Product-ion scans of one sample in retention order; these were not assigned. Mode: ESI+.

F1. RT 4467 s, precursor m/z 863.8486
strong (>30%): 467.3774 655.5836 747.7662 757.9058 775.8234 776.4933 803.7548 821.9180 827.7075 849.9347

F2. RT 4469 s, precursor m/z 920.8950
strong (>30%): 563.6686 782.7333 883.0237 902.9814 903.7683
medium (5-30%): 685.8302 751.4493 783.9594 836.3917 862.8267

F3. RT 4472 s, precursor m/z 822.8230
strong (>30%): 353.4125 423.4065 451.3815 479.7527 507.5144 535.6900 549.5350 617.8733 764.5997 779.6000

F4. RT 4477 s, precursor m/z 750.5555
strong (>30%): 364.2654 365.3195 390.3000 609.5879 732.7531
medium (5-30%): 361.2303 366.3183 386.2038 731.9766 733.6866

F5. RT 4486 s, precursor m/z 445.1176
strong (>30%): 429.1422
medium (5-30%): 341.0839 386.7105 427.3492

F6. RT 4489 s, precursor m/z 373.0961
strong (>30%): 287.0057 357.0661
medium (5-30%): 111.0436 187.0955 228.9014 268.9950 273.9752 285.0084 286.0082 301.0575

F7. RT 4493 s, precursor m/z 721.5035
strong (>30%): 580.6805 606.5156 661.5031 703.1583 703.9769 704.9152
medium (5-30%): 184.0505 438.2856 595.5040 686.6704

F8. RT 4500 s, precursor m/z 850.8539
strong (>30%): 353.3071 381.3757 382.4499 479.5401 480.5410 494.5809 507.4542 508.5290 536.6898
medium (5-30%): 354.3089

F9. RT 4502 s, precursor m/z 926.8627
strong (>30%): 451.5184 457.3685 479.5049 485.4097 507.5857 513.4439 541.4832 908.8148
medium (5-30%): 866.9655 909.8531

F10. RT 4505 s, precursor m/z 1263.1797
strong (>30%): 1247.0565
medium (5-30%): 373.2176 407.7142 601.5993 614.6473 682.7657 914.1365 1151.1180 1204.3243 1245.2928

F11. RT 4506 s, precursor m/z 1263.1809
strong (>30%): 1217.1681 1218.4269 1245.1144 1246.0830
medium (5-30%): 273.3343 299.2701 523.5922 531.2527 537.5154 543.5411

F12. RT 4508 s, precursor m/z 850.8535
strong (>30%): 850.8475
medium (5-30%): 353.3886 381.4362 409.4537 479.6772 507.5641 535.6830 551.7182 782.9260 833.8273

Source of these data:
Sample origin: Mus musculus
MS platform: LTQ Orbitrap Velos
Treatment: mock (PBS)
Time: 6 days
Material: brain cortex
Strain: C57BL/6J
Method: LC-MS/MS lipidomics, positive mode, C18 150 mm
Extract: MPLEx chloroform/methanol, lipid phase
Dataset: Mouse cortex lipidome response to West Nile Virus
